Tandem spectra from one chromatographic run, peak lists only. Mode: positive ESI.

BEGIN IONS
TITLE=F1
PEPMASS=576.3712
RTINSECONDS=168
461.281 7
327.211 10
326.204 22
252.151 15
251.151 100
229.154 13
224.157 7
223.155 75
212.146 10
211.147 83
184.154 8
183.151 54
178.136 12
110.075 22
END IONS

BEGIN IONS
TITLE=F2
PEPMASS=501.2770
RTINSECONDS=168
439.275 17
337.225 44
261.127 17
252.138 18
245.132 18
230.113 100
229.098 32
217.136 20
213.091 24
183.149 29
155.081 30
136.077 27
133.061 15
70.069 21
END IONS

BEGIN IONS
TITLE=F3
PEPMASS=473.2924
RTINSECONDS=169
426.027 4
376.225 7
375.014 6
270.144 4
263.136 5
245.129 11
230.158 15
229.155 100
218.136 10
217.133 55
214.092 6
183.154 15
120.083 5
70.069 15
END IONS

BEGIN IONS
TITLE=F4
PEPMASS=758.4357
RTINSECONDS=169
589.299 7
588.304 28
387.240 5
345.181 17
344.182 100
326.172 8
268.167 19
247.132 6
245.128 18
229.126 6
227.104 27
218.134 6
217.133 26
199.108 10
END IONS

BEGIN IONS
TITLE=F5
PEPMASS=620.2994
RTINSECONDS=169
360.189 24
340.131 9
326.198 9
263.136 20
261.089 12
245.127 100
235.141 9
233.094 11
218.140 13
217.134 73
211.148 13
185.098 10
183.150 14
116.068 11
END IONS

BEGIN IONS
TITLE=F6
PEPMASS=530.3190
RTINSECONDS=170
302.152 3
284.137 5
245.128 3
230.158 9
229.157 100
217.134 6
155.083 31
127.088 17
120.083 5
70.066 5
END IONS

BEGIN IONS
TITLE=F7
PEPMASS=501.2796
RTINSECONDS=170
365.213 11
337.223 20
261.125 20
240.168 8
233.129 24
230.113 100
229.098 8
217.133 12
213.090 26
204.138 10
183.150 36
155.083 38
136.076 21
70.066 14
END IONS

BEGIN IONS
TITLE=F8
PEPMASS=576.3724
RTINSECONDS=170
461.282 14
326.211 36
252.156 7
251.152 100
229.157 20
224.157 12
223.154 75
211.146 84
206.129 10
183.150 65
179.139 6
178.134 17
116.072 15
110.072 18
END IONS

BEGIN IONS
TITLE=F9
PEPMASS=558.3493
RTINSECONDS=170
382.856 4
361.195 18
360.190 97
343.182 4
315.813 4
264.142 7
263.139 100
230.125 4
229.154 6
203.110 4
199.144 4
197.127 5
183.159 5
171.154 10
END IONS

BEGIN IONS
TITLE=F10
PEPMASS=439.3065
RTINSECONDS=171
390.225 9
326.208 100
308.205 12
279.123 9
230.165 22
229.157 100
226.155 12
223.168 10
211.141 32
183.149 56
155.086 13
143.077 9
120.083 15
86.095 9
END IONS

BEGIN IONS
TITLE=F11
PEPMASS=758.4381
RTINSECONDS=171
589.311 4
588.301 17
491.254 5
471.226 4
387.234 4
345.186 8
344.183 100
268.161 8
247.121 4
245.125 13
227.105 21
217.134 21
199.108 11
171.114 4
END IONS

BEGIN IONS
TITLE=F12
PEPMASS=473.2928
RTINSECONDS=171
376.212 7
360.197 11
263.135 11
259.174 7
245.126 11
230.157 11
229.154 100
218.140 9
217.130 45
216.083 7
183.151 23
132.082 8
120.083 16
70.065 7
END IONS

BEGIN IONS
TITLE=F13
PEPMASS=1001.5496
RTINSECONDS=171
772.401 26
594.326 65
484.287 22
366.221 32
365.218 100
338.226 38
337.224 83
261.122 35
252.135 40
245.129 32
233.130 54
230.116 91
183.148 39
155.085 24
END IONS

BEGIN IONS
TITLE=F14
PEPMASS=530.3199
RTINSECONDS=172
302.152 3
284.142 5
230.160 8
229.158 100
217.133 4
183.151 4
155.083 28
127.089 20
120.082 3
70.067 4
END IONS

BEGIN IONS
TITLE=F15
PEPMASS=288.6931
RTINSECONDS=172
251.153 27
234.126 5
224.162 14
223.155 63
206.132 7
183.149 5
178.135 72
166.061 4
116.071 28
110.073 100
95.060 12
93.043 6
86.095 6
70.067 16
END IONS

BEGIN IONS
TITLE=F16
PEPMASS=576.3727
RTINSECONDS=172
461.278 6
326.204 16
252.156 8
251.149 58
229.157 14
224.159 13
223.156 100
211.144 62
206.128 8
183.149 41
178.136 20
138.066 6
116.073 7
110.074 33
END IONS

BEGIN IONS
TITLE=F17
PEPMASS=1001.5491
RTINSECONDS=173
744.421 12
595.328 26
594.326 45
530.307 13
528.279 12
366.213 13
365.217 51
337.227 100
261.123 18
252.135 15
245.129 18
230.116 61
183.149 24
155.080 12
END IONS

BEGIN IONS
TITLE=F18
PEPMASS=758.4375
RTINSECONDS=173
588.298 16
530.297 10
491.241 15
376.189 9
346.189 9
345.180 14
344.181 100
247.125 14
245.130 9
229.153 25
227.102 29
218.140 11
217.128 16
199.112 16
END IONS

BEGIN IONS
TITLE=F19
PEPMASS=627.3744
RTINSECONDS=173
512.288 15
385.243 19
384.233 14
383.228 100
365.217 23
337.222 14
286.174 48
245.129 25
240.168 20
230.160 21
229.153 96
217.137 31
155.085 38
127.090 15
END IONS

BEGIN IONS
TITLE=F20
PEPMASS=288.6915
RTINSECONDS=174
252.160 8
251.151 20
234.126 9
223.157 76
206.133 14
179.136 15
178.136 66
174.105 17
155.094 13
136.090 14
116.075 21
110.073 100
95.061 12
93.046 12
END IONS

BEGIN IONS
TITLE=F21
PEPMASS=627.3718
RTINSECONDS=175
384.234 53
383.232 78
371.198 23
365.221 26
337.221 37
302.143 24
286.181 37
245.130 28
229.158 100
217.133 34
211.144 20
183.152 36
155.085 38
120.083 18
END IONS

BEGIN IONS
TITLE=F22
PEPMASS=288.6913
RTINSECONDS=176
251.156 11
224.159 11
223.155 66
221.152 11
220.141 8
206.131 15
178.134 58
159.060 12
137.066 8
116.072 20
110.074 100
95.058 17
86.095 22
70.067 18
END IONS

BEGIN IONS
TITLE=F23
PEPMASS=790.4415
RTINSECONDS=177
530.298 17
408.191 17
393.215 10
384.231 20
383.228 100
337.225 18
287.181 8
286.179 19
261.127 33
233.130 14
229.155 41
217.131 9
155.081 12
136.075 12
END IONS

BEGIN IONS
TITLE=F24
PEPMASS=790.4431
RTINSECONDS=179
530.299 17
408.192 12
385.234 6
384.230 12
383.230 100
286.177 27
262.126 6
261.124 17
245.127 13
233.127 15
230.157 6
229.156 57
155.081 9
120.085 6
END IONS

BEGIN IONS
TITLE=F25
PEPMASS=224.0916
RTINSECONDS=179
208.060 5
207.056 43
205.095 4
198.073 8
197.071 12
181.076 6
180.064 18
179.062 100
171.060 6
153.053 5
152.053 6
146.051 4
128.053 4
END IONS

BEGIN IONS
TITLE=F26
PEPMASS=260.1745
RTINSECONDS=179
242.161 19
237.099 20
233.161 25
185.088 21
176.071 20
175.063 100
174.054 18
172.075 28
162.053 30
159.067 54
147.069 71
146.061 41
108.974 23
86.095 22
END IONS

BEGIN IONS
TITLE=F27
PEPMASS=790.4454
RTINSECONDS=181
530.294 13
408.188 10
390.179 7
384.232 20
383.230 100
286.176 20
270.149 7
261.124 24
245.131 9
233.130 24
229.156 52
217.134 13
155.083 26
120.082 7
END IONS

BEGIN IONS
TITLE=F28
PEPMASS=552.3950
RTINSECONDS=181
439.285 4
342.232 4
326.197 6
324.222 7
244.129 6
230.157 16
229.156 100
212.146 7
211.143 59
199.177 4
183.150 52
112.117 4
86.097 10
68.047 4
END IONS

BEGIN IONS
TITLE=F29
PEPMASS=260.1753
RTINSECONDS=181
202.085 14
199.087 7
198.090 7
188.063 11
177.035 8
175.062 100
172.075 11
163.049 8
159.067 32
156.077 8
147.063 17
146.066 11
133.050 8
112.036 9
END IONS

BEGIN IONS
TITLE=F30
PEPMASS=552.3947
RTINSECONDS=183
342.240 5
324.225 7
322.177 4
230.154 5
229.155 100
212.148 10
211.143 44
183.148 20
86.095 5
70.066 8
END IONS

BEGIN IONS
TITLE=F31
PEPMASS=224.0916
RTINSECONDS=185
208.059 6
207.057 41
197.072 9
182.080 6
181.074 8
180.064 17
179.061 100
171.059 4
153.046 3
152.049 6
END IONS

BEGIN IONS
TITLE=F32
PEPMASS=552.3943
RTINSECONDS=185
439.295 8
342.237 3
324.223 9
306.217 5
264.144 3
230.157 12
229.154 100
212.154 4
211.144 75
184.161 3
183.147 29
98.064 3
86.095 12
70.067 5
END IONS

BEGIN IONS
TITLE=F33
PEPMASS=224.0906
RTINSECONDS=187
208.056 11
207.056 37
197.072 10
181.073 5
180.062 7
179.060 100
153.048 9
152.051 10
END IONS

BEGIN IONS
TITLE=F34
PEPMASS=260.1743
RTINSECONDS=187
258.168 15
200.132 13
189.072 17
188.065 19
186.087 21
176.068 17
175.063 100
160.068 12
159.062 31
147.069 36
146.058 25
131.066 10
130.067 10
110.075 11
END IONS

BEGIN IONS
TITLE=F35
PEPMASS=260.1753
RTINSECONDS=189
258.155 10
214.120 9
188.072 24
186.093 18
176.067 17
175.064 100
173.080 7
162.054 9
159.071 34
150.138 6
147.067 32
146.057 22
120.073 6
102.094 7
END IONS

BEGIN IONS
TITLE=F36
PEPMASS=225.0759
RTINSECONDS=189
208.061 10
207.058 32
197.079 5
180.063 14
179.061 100
178.032 9
154.046 4
153.047 6
152.048 9
150.045 4
79.054 4
END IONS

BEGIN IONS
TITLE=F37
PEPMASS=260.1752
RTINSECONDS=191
258.154 6
243.149 6
242.158 20
189.081 9
188.070 12
186.087 18
176.069 10
175.063 100
173.080 10
172.074 8
160.076 12
159.067 26
147.071 14
146.068 11
END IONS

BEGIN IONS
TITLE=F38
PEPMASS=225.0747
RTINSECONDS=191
225.073 15
212.055 7
208.065 6
207.056 43
204.156 4
184.066 4
181.079 3
180.064 14
179.061 100
178.028 4
158.058 4
153.042 4
130.039 9
113.968 4
END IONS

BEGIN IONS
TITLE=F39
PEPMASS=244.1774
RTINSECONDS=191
242.154 39
212.101 20
199.088 20
185.082 33
183.065 21
174.054 29
172.081 49
166.067 22
162.107 18
160.068 23
159.068 100
130.068 26
END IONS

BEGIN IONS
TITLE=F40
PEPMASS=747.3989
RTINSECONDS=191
469.248 17
376.187 21
374.213 10
372.194 15
364.779 9
279.129 9
263.133 9
262.130 27
261.129 67
234.138 24
233.127 100
211.143 9
120.082 8
86.095 19
END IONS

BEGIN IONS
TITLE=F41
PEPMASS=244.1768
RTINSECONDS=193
212.092 20
202.156 18
186.089 17
185.079 24
184.069 38
183.073 29
175.064 26
172.076 100
162.047 19
160.071 34
159.067 95
158.064 70
134.052 28
132.045 21
END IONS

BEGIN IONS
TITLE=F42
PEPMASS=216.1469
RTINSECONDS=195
200.061 5
176.993 4
173.085 5
172.075 18
169.086 4
161.086 12
160.070 11
159.068 100
158.061 16
144.047 4
130.068 5
END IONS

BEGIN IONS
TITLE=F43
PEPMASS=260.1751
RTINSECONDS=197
258.183 20
189.078 15
188.070 24
187.097 10
186.064 15
176.069 24
175.062 100
172.078 16
162.053 25
159.069 51
158.055 9
147.071 15
146.061 23
130.063 14
END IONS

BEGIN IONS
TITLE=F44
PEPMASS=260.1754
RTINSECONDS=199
258.167 10
216.112 7
188.072 19
186.081 14
176.065 22
175.065 100
172.074 19
171.057 7
162.058 10
159.068 52
158.063 13
147.072 17
146.065 12
144.032 9
END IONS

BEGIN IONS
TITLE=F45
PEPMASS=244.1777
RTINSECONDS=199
242.156 48
199.053 20
198.091 22
186.009 24
184.081 49
181.121 21
175.065 70
174.054 29
173.077 19
172.074 100
160.068 50
159.071 94
146.059 68
130.074 32
END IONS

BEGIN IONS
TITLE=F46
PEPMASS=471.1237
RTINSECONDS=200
463.238 7
381.263 9
343.691 11
315.112 6
296.071 9
284.108 8
280.126 6
273.983 6
260.130 7
252.092 9
248.056 17
247.051 100
207.063 6
86.095 9
END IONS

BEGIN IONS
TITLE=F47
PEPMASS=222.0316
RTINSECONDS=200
217.172 8
209.012 8
207.058 77
205.206 9
197.075 11
181.075 10
180.057 14
179.062 100
178.040 11
176.022 18
170.064 17
153.057 6
152.051 9
120.049 11
END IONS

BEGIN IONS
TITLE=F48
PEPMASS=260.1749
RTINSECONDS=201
258.154 7
188.073 22
186.085 12
184.119 7
178.114 8
176.071 11
175.066 100
172.077 14
162.056 8
159.066 26
147.070 24
146.058 30
133.051 15
130.068 11
END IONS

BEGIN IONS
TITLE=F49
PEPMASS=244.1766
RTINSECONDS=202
217.107 10
210.101 9
198.092 13
186.055 9
184.082 30
173.083 14
172.963 10
172.081 25
162.050 11
160.069 15
159.070 100
156.078 9
131.066 9
130.071 16
END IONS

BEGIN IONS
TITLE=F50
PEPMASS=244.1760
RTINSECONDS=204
242.158 23
190.047 14
184.088 10
176.070 12
175.057 10
173.080 14
172.077 35
160.071 24
159.072 100
158.062 10
146.067 12
139.020 10
116.053 10
70.066 12
END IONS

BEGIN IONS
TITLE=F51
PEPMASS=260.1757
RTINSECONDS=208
258.170 8
189.073 11
188.069 33
176.067 27
175.063 100
172.077 5
163.057 4
162.055 5
161.050 4
160.068 7
159.067 33
158.065 6
147.071 22
146.062 13
END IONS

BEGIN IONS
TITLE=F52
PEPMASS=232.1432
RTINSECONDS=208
230.151 18
198.082 9
197.060 11
188.067 37
186.095 11
176.067 22
175.064 100
159.069 11
158.058 12
147.069 17
146.992 10
146.059 38
130.068 10
129.045 9
END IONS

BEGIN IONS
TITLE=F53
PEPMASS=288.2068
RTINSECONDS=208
286.181 23
272.186 10
271.188 18
270.184 100
230.260 10
210.091 9
202.103 9
198.094 21
185.079 16
177.035 9
172.075 10
168.068 8
160.073 17
159.069 61
END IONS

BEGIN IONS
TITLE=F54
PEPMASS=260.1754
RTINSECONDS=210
200.108 5
189.075 9
188.069 21
186.089 15
184.075 5
176.065 15
175.062 100
172.084 8
162.051 6
159.068 22
147.068 37
146.060 14
133.051 5
130.066 8
END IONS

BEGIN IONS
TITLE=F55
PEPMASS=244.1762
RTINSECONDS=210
186.078 10
185.079 26
184.078 51
175.058 13
173.082 19
172.078 50
168.085 10
161.077 10
159.068 100
158.064 23
154.072 10
144.055 10
130.068 21
93.067 12
END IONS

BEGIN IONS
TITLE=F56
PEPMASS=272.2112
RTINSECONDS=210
270.187 61
256.165 12
226.225 10
186.085 19
185.086 41
184.072 32
182.117 7
172.081 14
168.080 11
159.069 100
147.061 7
122.061 8
99.935 9
92.049 7
END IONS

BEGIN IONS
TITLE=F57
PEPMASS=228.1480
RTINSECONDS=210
200.105 6
199.088 7
198.100 7
186.086 23
185.083 39
184.076 100
183.064 6
180.065 6
179.998 6
168.080 21
167.085 8
159.067 15
153.066 6
146.058 6
END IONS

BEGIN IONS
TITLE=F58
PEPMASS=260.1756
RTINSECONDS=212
258.176 3
242.152 6
189.079 5
188.071 11
186.063 5
184.078 5
183.068 4
176.064 11
175.064 100
174.059 6
172.076 5
159.071 25
147.069 36
146.058 12
END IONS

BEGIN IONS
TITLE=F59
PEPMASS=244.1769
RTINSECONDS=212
242.153 19
213.114 11
198.085 11
188.072 17
185.087 25
184.076 50
174.121 9
172.079 38
160.070 18
159.068 100
158.061 11
156.096 9
146.080 11
130.063 11
END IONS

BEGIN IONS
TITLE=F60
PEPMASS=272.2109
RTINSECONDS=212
270.186 100
198.091 17
186.083 15
185.088 32
184.074 30
181.086 8
175.063 12
173.080 11
172.074 30
168.078 11
160.073 10
159.068 64
158.070 7
130.068 8
END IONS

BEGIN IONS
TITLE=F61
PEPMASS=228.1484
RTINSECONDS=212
208.054 14
186.104 17
185.079 63
184.076 31
181.069 12
180.061 25
172.079 22
170.066 10
168.085 26
159.069 100
115.059 13
84.993 18
END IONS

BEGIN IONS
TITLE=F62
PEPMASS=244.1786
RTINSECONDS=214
242.148 12
238.880 9
199.064 11
185.079 9
184.077 32
179.059 7
175.064 15
174.054 16
173.078 16
172.077 42
160.074 36
159.068 100
147.069 7
105.032 7
END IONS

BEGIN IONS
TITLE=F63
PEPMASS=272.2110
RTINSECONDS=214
270.188 100
216.758 8
215.128 8
198.091 15
185.083 29
184.078 53
183.071 9
176.072 11
175.064 11
173.084 12
172.077 67
168.077 8
159.068 93
118.066 9
END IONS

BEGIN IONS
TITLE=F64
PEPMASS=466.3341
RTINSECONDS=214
413.285 22
412.284 59
338.258 28
337.252 100
319.243 56
227.144 41
225.162 30
223.148 26
213.165 35
209.133 40
185.127 35
159.118 25
158.081 27
157.102 25
END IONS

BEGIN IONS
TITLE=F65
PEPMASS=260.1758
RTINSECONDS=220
258.175 5
200.103 7
188.070 15
186.069 5
184.077 5
176.068 24
175.063 100
172.075 14
162.057 10
159.069 44
158.061 11
147.069 21
146.060 9
145.051 6
END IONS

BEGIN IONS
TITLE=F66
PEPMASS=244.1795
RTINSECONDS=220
242.152 25
186.089 10
185.080 11
184.075 12
173.078 22
172.076 57
171.065 4
168.085 4
162.050 4
160.071 12
159.070 100
132.067 4
130.068 4
120.048 7
END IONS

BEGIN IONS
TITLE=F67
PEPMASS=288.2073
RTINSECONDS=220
286.179 60
271.188 17
270.185 100
268.170 13
210.082 10
199.100 10
198.092 19
188.074 18
184.082 14
175.062 17
172.072 25
159.069 45
158.194 10
146.054 10
END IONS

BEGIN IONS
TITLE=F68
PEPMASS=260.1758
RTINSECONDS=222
189.075 5
188.071 17
186.084 9
176.067 16
175.065 100
174.054 6
172.076 12
162.056 10
160.074 11
159.070 46
158.060 13
147.068 22
146.061 15
130.068 8
END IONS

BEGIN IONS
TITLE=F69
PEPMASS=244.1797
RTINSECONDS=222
242.154 22
186.059 6
185.083 7
184.078 18
175.060 6
173.080 8
172.077 43
160.073 17
159.068 100
158.061 5
145.047 4
130.070 6
END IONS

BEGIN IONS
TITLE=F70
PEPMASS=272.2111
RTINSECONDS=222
270.187 96
198.091 7
188.071 8
186.087 11
185.083 31
184.074 58
183.079 4
175.061 8
173.077 8
172.078 52
168.081 12
160.074 14
159.068 100
95.046 4
END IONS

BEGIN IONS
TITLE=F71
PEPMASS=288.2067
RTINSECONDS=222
286.179 60
271.193 52
270.186 100
210.101 18
202.114 20
198.089 40
188.072 28
184.073 45
175.062 57
172.080 38
162.052 22
160.075 18
159.066 85
147.070 18
END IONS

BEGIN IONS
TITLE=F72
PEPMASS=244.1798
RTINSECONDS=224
242.155 17
186.089 6
185.082 6
184.076 8
175.064 4
173.083 8
172.077 42
168.077 5
160.072 21
159.068 100
158.069 4
146.059 4
145.052 3
END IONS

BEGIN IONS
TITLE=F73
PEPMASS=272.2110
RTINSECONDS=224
270.186 100
198.091 4
189.073 4
186.092 24
185.085 26
184.078 47
176.061 5
175.062 9
173.077 7
172.078 31
168.085 16
160.074 12
159.069 62
158.063 7
END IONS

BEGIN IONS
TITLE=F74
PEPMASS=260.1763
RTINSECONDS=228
200.106 7
198.090 5
188.071 15
186.091 21
176.067 14
175.063 100
172.076 25
162.055 17
160.072 6
159.069 68
158.062 11
147.069 27
146.061 9
130.066 8
END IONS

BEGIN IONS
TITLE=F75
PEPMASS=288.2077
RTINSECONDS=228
286.181 17
272.198 3
271.188 22
270.186 100
212.105 4
199.102 3
198.093 12
186.084 5
184.078 9
175.064 8
172.077 16
160.074 15
159.068 34
158.060 5
END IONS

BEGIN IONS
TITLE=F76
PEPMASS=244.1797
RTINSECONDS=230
242.153 28
186.089 9
185.082 14
184.075 25
175.066 13
173.081 8
172.076 33
160.068 9
159.068 100
147.075 4
130.066 3
END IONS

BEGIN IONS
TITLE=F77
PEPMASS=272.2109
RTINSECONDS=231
270.188 100
198.092 9
187.097 6
186.088 15
185.084 42
184.076 67
175.065 7
173.084 11
172.076 33
170.061 5
168.080 6
160.076 11
159.069 83
130.065 5
END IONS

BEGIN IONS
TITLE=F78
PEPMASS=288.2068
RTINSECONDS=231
286.181 38
271.187 11
270.185 100
199.096 10
198.092 31
188.067 16
186.057 8
184.073 39
183.073 20
175.064 28
172.070 10
160.073 11
159.068 64
146.058 10
END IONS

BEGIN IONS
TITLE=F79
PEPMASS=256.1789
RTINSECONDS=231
212.106 37
198.092 100
196.074 14
186.056 43
185.082 21
184.076 88
175.058 39
174.056 26
172.077 28
171.065 21
168.085 14
162.054 15
159.067 69
156.085 15
END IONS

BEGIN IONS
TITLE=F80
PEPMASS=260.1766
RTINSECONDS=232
198.091 9
189.077 5
188.071 16
186.091 13
184.075 7
176.069 20
175.064 100
172.076 13
162.056 11
159.068 33
158.061 8
147.068 19
146.061 12
130.065 5
END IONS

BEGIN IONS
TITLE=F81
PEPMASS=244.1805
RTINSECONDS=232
242.155 32
200.104 3
199.101 3
198.091 5
186.085 11
185.082 29
184.076 62
175.060 4
173.082 12
172.076 50
168.081 4
160.072 11
159.067 100
END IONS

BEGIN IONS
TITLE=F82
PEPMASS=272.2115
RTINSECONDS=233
270.185 100
198.088 11
186.090 14
185.085 30
184.077 88
183.061 5
173.081 6
172.077 36
168.077 7
160.075 16
159.068 67
158.061 4
145.054 5
130.064 5
END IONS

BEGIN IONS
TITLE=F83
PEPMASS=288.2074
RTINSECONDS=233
286.180 89
270.184 31
240.152 30
198.092 65
197.087 23
188.073 49
186.055 50
184.075 79
183.069 37
175.062 100
172.075 36
162.056 39
160.071 27
159.067 37
END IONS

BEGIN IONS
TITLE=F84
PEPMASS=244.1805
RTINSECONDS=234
242.155 4
185.081 3
184.077 5
173.081 8
172.077 32
160.073 10
159.070 100
END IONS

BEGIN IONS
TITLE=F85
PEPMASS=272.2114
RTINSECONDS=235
270.186 100
199.094 3
198.099 3
186.089 11
185.082 34
184.075 42
173.083 12
172.076 35
168.081 10
160.070 11
159.068 65
END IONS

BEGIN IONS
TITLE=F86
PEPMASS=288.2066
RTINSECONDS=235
286.181 100
270.187 20
202.087 31
188.068 28
186.092 54
176.068 25
175.064 68
172.075 24
170.058 20
162.061 21
160.077 22
159.069 100
147.072 20
146.064 20
END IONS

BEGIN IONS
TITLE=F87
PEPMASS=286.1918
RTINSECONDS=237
284.206 24
268.168 16
240.132 17
214.086 17
212.110 18
199.101 18
198.090 47
188.069 29
186.068 27
185.074 27
184.077 100
175.062 52
160.074 15
159.068 57
END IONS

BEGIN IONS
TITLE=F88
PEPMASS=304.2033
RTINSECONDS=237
287.176 43
286.182 100
224.102 8
198.091 13
188.066 22
176.073 16
175.056 9
174.051 12
173.080 9
172.073 21
171.056 9
159.071 41
146.054 14
108.085 8
END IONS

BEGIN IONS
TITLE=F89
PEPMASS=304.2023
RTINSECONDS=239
287.182 18
286.179 100
284.200 14
198.097 11
186.052 7
184.076 6
183.075 7
176.070 7
176.010 5
175.066 29
174.057 11
160.084 7
159.070 9
146.061 14
END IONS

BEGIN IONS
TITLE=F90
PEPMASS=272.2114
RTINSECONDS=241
270.183 100
198.092 7
186.085 10
185.083 31
184.074 73
175.064 7
173.078 8
172.077 40
168.079 6
160.069 15
159.068 88
130.068 4
END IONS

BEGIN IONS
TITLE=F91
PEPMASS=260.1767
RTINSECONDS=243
258.177 6
189.077 5
188.070 16
186.088 11
176.066 10
175.064 100
173.080 4
172.077 10
162.055 9
159.069 40
158.062 5
147.068 20
146.062 11
130.066 3
END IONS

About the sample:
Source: Pseudomonas aeruginosa
Instrument: microTOF LC
Genotype: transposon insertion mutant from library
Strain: PA14
Extract: ethyl acetate/methanol
Title: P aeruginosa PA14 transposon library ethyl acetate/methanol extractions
